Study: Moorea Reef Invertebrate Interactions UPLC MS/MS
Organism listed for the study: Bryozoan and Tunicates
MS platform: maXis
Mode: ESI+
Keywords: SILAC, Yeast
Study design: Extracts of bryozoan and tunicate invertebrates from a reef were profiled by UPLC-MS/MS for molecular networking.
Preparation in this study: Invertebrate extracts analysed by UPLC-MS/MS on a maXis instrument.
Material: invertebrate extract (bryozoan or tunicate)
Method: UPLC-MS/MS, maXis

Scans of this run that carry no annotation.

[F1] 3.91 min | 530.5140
340.284 53
361.005 41
391.350 47
396.851 49
408.022 46
414.350 46
442.489 53
451.496 100
459.835 45
480.478 44
489.585 46
498.546 46
508.849 45
520.014 47

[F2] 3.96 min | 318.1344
180.949 45
190.158 61
205.128 32
208.169 33
212.920 67
225.890 37
228.905 34
249.278 39
252.909 34
256.264 100
257.264 33
263.187 34
269.918 42
274.077 47

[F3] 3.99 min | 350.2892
132.104 34
146.120 67
173.097 36
176.121 31
177.074 32
244.227 100
272.883 41
284.866 38
288.249 88
289.250 36
294.173 33
299.915 32
334.850 31
350.292 65

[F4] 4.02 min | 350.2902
112.994 26
129.079 21
132.103 26
156.183 23
158.182 22
176.011 24
220.917 22
242.916 28
244.225 100
245.226 32
259.088 23
274.884 21
288.254 25
289.257 30

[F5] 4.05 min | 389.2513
101.946 52
147.085 49
269.918 42
275.980 45
276.887 37
288.355 37
300.890 51
304.861 38
328.908 41
348.400 41
352.888 46
354.888 38
371.882 39
389.251 100

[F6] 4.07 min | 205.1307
51.025 34
84.963 36
120.957 46
121.029 50
124.973 100
129.940 40
133.981 45
138.965 96
156.977 30
158.994 34
163.017 41
165.021 48
174.952 59
174.979 84

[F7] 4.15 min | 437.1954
232.123 30
247.075 32
269.921 29
273.879 33
286.985 31
305.347 38
313.886 36
315.392 36
332.289 41
366.908 32
368.888 43
415.857 43
434.857 29
437.190 100

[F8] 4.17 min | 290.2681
133.032 37
177.010 30
180.000 27
198.925 30
203.916 44
205.070 40
227.102 32
228.233 100
236.957 39
237.129 30
239.866 40
268.896 42
274.215 34
287.885 44

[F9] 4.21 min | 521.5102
133.089 38
395.480 37
404.478 34
451.490 100
460.991 37
480.481 38
480.979 37
486.996 34
498.501 81
498.987 35
499.496 36
500.475 38
500.542 36
507.502 33

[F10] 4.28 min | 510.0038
141.050 98
257.117 84
337.983 82
362.775 100
371.088 96
398.909 76
429.069 71
435.077 93
438.127 76
443.162 75
447.864 95
456.309 91
474.272 85
506.840 73

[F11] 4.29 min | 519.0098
292.919 35
299.894 30
395.484 29
416.214 41
423.161 30
442.489 61
449.490 41
451.484 39
466.400 32
470.856 33
498.482 31
505.100 31
507.502 100
507.998 47

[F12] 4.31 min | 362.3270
94.864 38
146.113 56
151.009 33
194.140 35
215.972 42
223.098 28
256.261 100
260.939 39
266.903 31
284.890 34
300.285 99
300.900 33
301.289 32
341.253 29

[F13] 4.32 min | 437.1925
197.089 19
321.986 26
336.953 25
342.846 21
347.194 23
357.852 26
359.875 28
368.885 24
370.368 28
372.849 20
380.038 21
383.886 20
412.830 20
437.191 100

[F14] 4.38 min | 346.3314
121.105 43
168.855 30
180.948 35
210.884 31
226.937 33
232.930 33
257.120 30
257.257 29
276.883 28
284.293 100
285.299 42
302.136 30
310.904 35
328.333 32

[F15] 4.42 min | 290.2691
102.041 14
107.088 14
132.105 15
147.114 16
149.006 16
182.934 15
198.927 18
228.230 100
229.263 16
242.135 16
243.272 14
247.137 15
267.177 15
268.893 15

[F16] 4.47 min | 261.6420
114.007 46
133.096 82
133.979 42
142.983 71
168.029 48
170.966 54
194.906 100
196.110 51
199.956 50
221.067 46
221.950 49
226.919 60
232.924 45
236.945 95

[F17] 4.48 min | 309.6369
107.138 83
194.923 71
210.951 70
214.219 75
227.039 70
229.124 76
231.009 84
234.950 70
249.117 81
253.126 87
260.915 84
261.932 90
266.897 100
306.892 90

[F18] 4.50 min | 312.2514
96.999 46
140.915 44
149.011 46
149.069 40
164.955 46
212.926 43
226.920 40
239.936 45
256.224 41
258.896 64
281.132 50
294.920 100
299.897 55
303.067 39

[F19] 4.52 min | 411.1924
119.086 33
161.992 29
245.131 55
254.886 31
263.138 100
280.845 34
292.959 33
296.867 29
316.850 46
340.860 30
343.420 29
354.881 43
359.041 30
411.187 31

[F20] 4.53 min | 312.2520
86.061 37
95.089 32
108.087 32
210.916 34
215.917 37
236.942 38
258.950 38
268.909 37
269.911 34
270.895 34
276.910 100
294.920 79
295.918 39
296.910 42

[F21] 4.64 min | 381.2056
118.916 26
196.203 100
197.210 52
233.829 31
270.889 33
272.254 52
273.258 49
281.890 26
296.199 25
313.202 27
316.284 60
329.893 26
336.186 28
351.808 24

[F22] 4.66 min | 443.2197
107.049 19
109.009 18
135.047 18
161.056 30
165.053 100
184.000 19
191.066 27
209.097 21
213.785 19
265.151 35
276.150 22
277.153 44
376.884 20
443.216 70

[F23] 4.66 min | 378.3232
196.203 47
210.219 43
225.803 23
246.269 23
254.905 23
272.258 100
272.292 26
273.265 32
294.910 29
299.900 25
316.284 33
317.356 25
354.875 41
378.319 24

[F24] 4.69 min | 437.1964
178.113 43
241.087 59
245.003 43
259.267 46
300.910 46
314.898 46
319.091 43
323.125 39
360.870 40
398.392 41
407.307 39
416.859 39
423.251 39
437.193 100

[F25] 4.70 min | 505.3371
124.029 7
149.013 7
210.065 7
298.359 9
306.289 8
387.769 6
387.851 6
410.858 6
424.885 6
432.321 7
456.155 7
486.255 9
487.252 8
505.332 100

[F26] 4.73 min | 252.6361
142.148 47
151.084 54
153.009 47
187.147 51
189.147 61
196.057 51
198.928 67
207.117 46
210.119 51
213.119 54
216.936 93
220.133 46
225.164 47
234.951 100

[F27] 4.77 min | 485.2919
102.055 14
255.175 8
277.701 7
337.254 19
338.255 12
412.285 100
413.284 28
427.227 15
430.292 50
431.298 35
448.304 11
468.778 8
472.253 8
476.288 7

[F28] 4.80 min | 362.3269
132.105 23
146.119 15
200.938 11
212.258 9
256.262 30
257.257 12
265.064 11
268.123 9
284.863 10
300.288 100
301.291 22
302.299 12
341.245 9
362.324 29

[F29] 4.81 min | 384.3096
131.005 18
212.992 17
224.901 23
232.903 18
247.985 17
284.856 18
295.194 18
295.925 18
316.860 23
319.912 24
336.883 20
345.258 19
353.078 20
384.305 100

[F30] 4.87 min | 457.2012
60.061 27
165.056 77
219.176 19
244.101 20
260.107 18
274.127 82
275.138 100
276.140 26
292.911 22
359.248 19
439.187 40
440.181 31
455.230 18
457.195 29
